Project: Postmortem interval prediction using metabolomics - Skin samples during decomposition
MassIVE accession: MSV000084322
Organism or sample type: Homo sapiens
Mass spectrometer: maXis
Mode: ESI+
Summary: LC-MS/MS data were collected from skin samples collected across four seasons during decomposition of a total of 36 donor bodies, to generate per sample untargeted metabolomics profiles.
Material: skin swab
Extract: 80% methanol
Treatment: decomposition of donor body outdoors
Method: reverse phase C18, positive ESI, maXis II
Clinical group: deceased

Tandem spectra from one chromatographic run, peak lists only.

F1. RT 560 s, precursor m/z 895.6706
Moderate	199.168	256.232	283.255	309.277	312.286	895.659
Major	171.140	227.200	255.231	311.287

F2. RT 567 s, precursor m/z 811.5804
Minor	807.644
Moderate	199.166	228.204	256.239	311.291	741.541	808.623
Major	227.198	255.233	811.592

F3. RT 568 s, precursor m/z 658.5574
Moderate	198.185	227.221	255.248	256.229	655.519
Major	226.216	254.248	282.274	283.270	658.559

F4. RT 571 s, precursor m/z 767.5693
Minor	173.146	309.288	399.347	764.632
Moderate	200.174	227.192	228.211	255.235	485.309
Major	767.560

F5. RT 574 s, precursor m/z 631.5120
Minor	199.124
Moderate	171.140	199.172	228.201	256.235	284.274	311.297
Major	227.201	255.233	283.262

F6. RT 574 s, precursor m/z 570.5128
Moderate	150.120	227.194	227.225	255.243
Major	226.217	254.244	255.217	282.279	283.269	283.283

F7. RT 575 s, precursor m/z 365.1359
Major	267.167	347.233

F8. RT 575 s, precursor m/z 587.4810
Moderate	98.983	199.165	228.203	283.250	463.353	463.394	464.401
Major	227.199	255.231	256.236

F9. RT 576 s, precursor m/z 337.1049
Minor	221.030	303.198	303.303	325.338	333.751
Major	337.100

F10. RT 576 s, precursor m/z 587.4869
Minor	171.140	199.175	312.308
Moderate	124.090	227.158	228.199	256.232	311.287
Major	227.198	255.232

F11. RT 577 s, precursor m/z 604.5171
Moderate	171.086	311.320	337.105	413.387	587.504
Major	227.201	228.203	255.236	256.239	283.254

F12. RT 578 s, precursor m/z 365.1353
Major	111.118	159.118	245.200	363.211	363.313

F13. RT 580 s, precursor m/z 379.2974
Minor	227.192
Moderate	107.075	146.101	174.989	239.144	361.248
Major	98.984

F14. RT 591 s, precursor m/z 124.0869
Moderate	120.091
Major	124.087

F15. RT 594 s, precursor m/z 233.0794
Moderate	175.041	191.901
Major	233.077

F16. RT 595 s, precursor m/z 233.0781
Minor	119.033
Moderate	147.072
Major	233.076

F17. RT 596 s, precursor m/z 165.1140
Moderate	83.061	124.081	125.063	149.090
Major	165.111

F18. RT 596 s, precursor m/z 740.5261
Moderate	228.206	336.849	339.235	447.297
Major	164.007	226.956	577.511	600.474	603.526	740.523

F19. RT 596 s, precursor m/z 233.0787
Major	163.088	175.101	190.974	192.082

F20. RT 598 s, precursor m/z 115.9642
Moderate	90.950	92.935	105.922
Major	93.966	115.963

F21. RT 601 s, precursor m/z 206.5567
Moderate	84.960	97.084	106.033	161.987	166.917	195.007
Major	105.031	125.981	143.991	162.009
